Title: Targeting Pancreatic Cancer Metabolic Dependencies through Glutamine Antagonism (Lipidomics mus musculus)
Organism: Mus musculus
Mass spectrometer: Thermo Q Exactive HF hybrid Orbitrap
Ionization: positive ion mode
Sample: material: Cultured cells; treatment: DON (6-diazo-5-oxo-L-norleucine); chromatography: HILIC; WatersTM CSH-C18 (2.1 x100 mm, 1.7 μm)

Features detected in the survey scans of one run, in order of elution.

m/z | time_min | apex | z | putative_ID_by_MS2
884.8060 | 18.42 | 4.7e5 | 1 |
925.8327 | 18.42 | 2.4e5 | 1 |
1869.5034 | 18.46 | 6.4e5 | 1 |
1910.5300 | 18.46 | 4.7e5 | 1 |
1868.5028 | 18.46 | 3.5e5 | - |
1909.5288 | 18.46 | 2.3e5 | - |
890.8165 | 18.48 | 2.4e5 | - |
834.7907 | 18.51 | 2.8e6 | 1 |
808.7750 | 18.51 | 1.7e6 | 1 |
875.8167 | 18.51 | 1.4e6 | 1 |
860.8060 | 18.51 | 1.2e6 | 1 |
849.8012 | 18.51 | 8.0e5 | 1 |
901.8324 | 18.51 | 6.4e5 | 1 |
904.8680 | 18.51 | 3.7e5 | 1 |
839.7455 | 18.51 | 3.6e5 | 1 |
535.5081 | 18.51 | 3.2e5 | 1 |
918.8840 | 18.51 | 2.9e5 | 1 |
563.5394 | 18.51 | 2.7e5 | 1 |
878.8526 | 18.51 | 2.3e5 | 1 |
813.7301 | 18.51 | 2.0e5 | 1 |
892.8685 | 18.51 | 1.8e5 | 1 |
782.7594 | 18.53 | 2.6e5 | 1 |
1943.5222 | 18.55 | 4.6e5 | 1 |
1984.5492 | 18.55 | 3.0e5 | 1 |
886.8218 | 18.55 | 2.6e5 | 1 |
1942.5212 | 18.55 | 2.3e5 | - |
930.8479 | 18.59 | 6.1e5 | 1 |
971.8744 | 18.59 | 1.9e5 | 1 |
904.8326 | 18.62 | 1.2e6 | 1 |
878.8170 | 18.62 | 6.3e5 | 1 |
945.8588 | 18.62 | 4.2e5 | 1 |
848.8064 | 18.64 | 3.6e5 | - |
852.8012 | 18.64 | 2.5e5 | 1 |
822.7908 | 18.64 | 2.1e5 | - |
919.8434 | 18.64 | 2.0e5 | 1 |
912.8373 | 18.64 | 1.9e5 | 1 |
369.3511 | 18.70 | 1.0e7 | 1 | C27H45+
675.6776 | 18.70 | 3.7e6 | 1 |
668.6341 | 18.70 | 1.5e6 | 1 | CE 18:1, C45H78O2 [M+NH4]+
680.6326 | 18.70 | 6.8e5 | 1 |
716.7039 | 18.70 | 5.6e5 | 1 |
1333.3203 | 18.70 | 5.1e5 | 1 |
1338.2758 | 18.70 | 4.2e5 | 1 |
1331.2320 | 18.70 | 3.2e5 | 1 |
709.6601 | 18.70 | 2.2e5 | 1 |
674.6713 | 18.70 | 2.1e5 | - |
673.5891 | 18.73 | 3.2e5 | 1 |
888.8372 | 18.75 | 1.0e6 | 1 |
929.8636 | 18.75 | 4.1e5 | 1 |
932.8995 | 18.75 | 3.3e5 | 1 |
946.9152 | 18.75 | 2.8e5 | 1 |
589.5549 | 18.75 | 2.6e5 | 1 |
862.8219 | 18.77 | 3.0e6 | 1 |
836.8064 | 18.77 | 1.7e6 | 1 |
903.8480 | 18.77 | 1.3e6 | 1 |
877.8325 | 18.77 | 7.2e5 | 1 |
563.5393 | 18.77 | 5.8e5 | 1 |
867.7768 | 18.77 | 4.0e5 | 1 |
841.7614 | 18.77 | 2.1e5 | 1 |
906.8838 | 18.77 | 2.0e5 | 1 |
920.8998 | 18.77 | 1.9e5 | 1 |
810.7909 | 18.79 | 2.9e5 | 1 |
537.5239 | 18.79 | 1.9e5 | 1 |
932.8642 | 18.86 | 2.1e5 | 1 |
890.8540 | 19.01 | 4.8e5 | 1 |
864.8385 | 19.01 | 3.5e5 | 1 |
537.8792 | 19.03 | 2.2e5 | 1 |
360.8392 | 19.37 | 6.8e5 | 1 |
405.8370 | 19.37 | 2.5e5 | 1 |
391.8212 | 19.37 | 2.4e5 | 1 |
492.7539 | 19.37 | 2.0e5 | 1 |
506.7697 | 19.37 | 1.9e5 | 1 |
448.8918 | 19.44 | 2.2e5 | 1 |
462.9074 | 19.44 | 2.0e5 | - |
541.8738 | 19.77 | 4.6e5 | 1 |
